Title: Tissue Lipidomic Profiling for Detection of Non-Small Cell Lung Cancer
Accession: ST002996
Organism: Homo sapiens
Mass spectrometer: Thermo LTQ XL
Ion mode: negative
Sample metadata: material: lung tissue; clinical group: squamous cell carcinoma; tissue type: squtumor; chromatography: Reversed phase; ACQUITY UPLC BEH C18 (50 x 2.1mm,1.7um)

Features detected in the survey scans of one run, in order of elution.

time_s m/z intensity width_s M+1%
998 223.1335 6.8e4 16 -
998 215.9933 6.2e4 85 -
998 255.2328 5.0e4 106 -
1000 271.9570 7.5e4 59 -
1000 404.0774 5.7e4 14 -
1000 280.9830 5.4e4 31 -
1000 243.1794 4.8e4 20 -
1001 181.0623 1.4e5 8 -
1001 163.0250 1.2e5 12 -
1001 290.0689 8.2e4 63 -
1001 199.0616 6.1e4 9 -
1001 432.1444 5.1e4 37 -
1001 136.0392 4.8e4 60 -
1002 377.0609 8.3e4 6 -
1002 222.8777 7.1e4 71 -
1002 153.0295 6.3e4 22 -
1002 144.0267 5.4e4 10 -
1002 186.8872 4.7e4 59 -
1003 177.0185 5.9e4 30 -
1004 387.0889 6.0e4 10 -
1004 135.0439 6.0e4 20 -
1004 779.1590 5.4e4 20 -
1005 126.8988 6.7e4 20 -
1007 174.8281 2.8e5 64 -
1007 146.8974 5.0e4 7 -
1008 145.0508 1.1e5 37 -
1008 368.2678 5.5e4 12 -
1008 181.0855 4.6e4 24 -
1009 157.0859 5.3e4 26 -
1009 179.8594 5.2e4 12 -
1010 131.0349 9.2e4 28 -
1010 188.0457 6.9e4 20 -
1010 164.0455 6.0e4 12 -
1010 219.0523 5.1e4 10 -
1011 193.0345 5.7e4 53 -
1011 117.9177 5.5e4 23 -
1012 112.0027 4.7e4 12 -
1013 126.0184 6.6e4 68 -
1013 164.0343 5.3e4 45 -
1013 192.8896 5.2e4 57 -
1013 193.0862 5.1e4 12 -
1013 545.0715 5.1e4 17 -
1013 148.0141 4.9e4 26 -
1015 112.9799 1.0e5 10 -
1015 164.8945 8.1e4 51 -
1015 126.8987 6.4e4 10 -
1015 189.8881 5.4e4 14 -
1016 181.0602 7.9e4 26 -
1016 150.0185 5.7e4 61 -
1016 160.0142 5.5e4 38 -
1016 289.0557 5.4e4 20 -
1016 219.8781 5.4e4 24 -
1017 134.0460 8.0e4 22 -
1017 184.0616 5.7e4 43 -
1017 407.1127 5.3e4 10 -
1017 153.0295 5.0e4 8 -
1018 139.0058 3.4e5 26 -
1018 198.8391 7.6e4 35 -
1018 158.8921 7.5e4 68 -
1018 183.0040 6.0e4 22 -
1018 104.0240 5.5e4 46 -
1019 340.1299 7.6e4 26 -
1019 236.9298 7.2e4 65 -
1019 126.8987 6.4e4 17 -
1019 164.0455 6.2e4 37 -
1020 189.0297 4.9e4 10 -
1020 451.0190 4.7e4 13 -
1022 187.8880 7.9e4 64 -
1022 175.0613 7.1e4 21 -
1022 369.1210 7.1e4 38 -
1022 211.0617 5.6e4 19 -
1022 127.0387 4.7e4 15 -
1023 189.0408 6.1e4 20 -
1023 337.2056 5.8e4 8 -
1023 104.9524 5.4e4 17 -
1024 196.8420 1.3e5 13 -
1024 499.0977 6.0e4 21 -
1024 216.8789 5.0e4 7 -
1025 161.8931 8.0e4 35 -
1025 305.9518 5.7e4 45 -
1025 150.0299 5.3e4 20 -
1025 127.0136 4.9e4 6 -
1025 296.8899 4.8e4 10 -
1025 201.1124 4.7e4 30 -
1026 181.0862 5.7e4 10 -
1027 400.0920 5.8e4 28 -
1027 159.0189 5.6e4 23 -
1027 235.9256 5.3e4 22 -
1030 119.0336 1.0e5 113 -
1030 499.1279 5.2e4 13 -
1030 366.9402 4.7e4 27 -
1031 220.8769 5.6e4 38 -
1032 204.0295 6.7e4 34 -
1032 103.0386 5.8e4 16 -
1032 153.0294 4.7e4 42 -
1034 126.8988 7.1e4 9 -
1034 344.1170 6.2e4 67 -
1036 181.0786 1.9e5 74 -
1036 112.9882 1.2e5 51 -
1036 724.9102 6.0e4 19 -
1036 635.2935 6.0e4 62 -
1036 263.7698 5.0e4 13 -
1036 145.0859 5.0e4 20 -
1037 163.0139 6.5e4 36 -
1037 479.0159 6.1e4 9 -
1037 741.1839 4.9e4 19 -
1038 425.0706 4.6e4 23 -
1039 181.0855 5.2e4 12 -
1040 310.1315 5.9e4 27 -
1040 528.0850 5.5e4 8 -
1040 537.1077 4.7e4 10 -
1041 174.0663 5.8e4 38 -
1041 215.8372 5.1e4 24 -
1041 249.9635 4.8e4 9 -
1041 227.1285 4.6e4 22 -
1043 545.0714 7.5e4 21 -
1043 143.0347 6.9e4 15 -
1043 248.8492 6.9e4 56 -
1043 140.0341 5.0e4 15 -
1044 788.5453 6.2e4 12 -
1044 196.0619 6.1e4 23 -
1044 188.0457 5.1e4 39 -
1045 345.0615 4.9e4 10 -
1045 295.0476 4.8e4 20 -
1045 168.9884 4.6e4 15 -
1046 189.0409 5.9e4 12 -
1046 151.0502 5.6e4 19 -
1046 118.0284 4.8e4 16 -
1047 126.8988 6.9e4 15 -
1047 246.8523 6.0e4 31 -
1047 451.0185 5.3e4 22 -
1047 124.0391 4.9e4 15 -
1048 581.0487 6.9e4 20 -
1048 219.0518 6.0e4 38 -
1048 104.9525 5.0e4 10 -
1049 296.8901 5.1e4 10 -
1049 475.2552 5.0e4 26 -
1049 176.8581 4.9e4 21 -
1049 233.9302 4.8e4 15 -
1049 220.8768 4.7e4 12 -
1051 121.0030 6.3e4 30 -
1051 223.0620 5.2e4 56 -
1052 102.9554 9.3e4 36 -
1052 648.9145 6.5e4 29 -
1052 147.0296 5.8e4 33 -
1053 112.0026 5.2e4 27 -
1053 150.8880 4.9e4 21 -
1054 177.0297 4.9e4 27 -
1054 537.1074 4.7e4 21 -
1056 181.1372 4.9e4 31 -
1058 143.0702 6.8e4 37 -
1059 139.0058 3.3e5 24 -
1059 226.8297 4.9e4 23 -
1060 435.0757 5.0e4 12 -
1062 520.9911 5.1e4 15 -
1063 366.9400 5.9e4 15 -
1063 122.0315 5.4e4 23 -
1065 154.0135 6.6e4 70 -
1065 168.0558 4.6e4 26 -
1066 463.0447 5.6e4 13 -
1066 285.2071 4.9e4 16 -
1067 139.0058 3.0e5 17 -
1067 194.8916 5.0e4 14 -
1068 429.1252 5.8e4 51 -
1069 407.1692 5.3e4 14 -
1070 126.9080 6.3e4 10 -
1070 635.2938 6.3e4 8 -
1070 439.0869 5.0e4 9 -
1072 181.0819 7.6e4 8 -
1072 432.1443 7.4e4 55 -
1072 483.0971 5.4e4 46 -
1073 407.1126 4.9e4 16 -
1075 299.2591 4.8e4 13 -
1076 295.2276 6.5e4 16 -
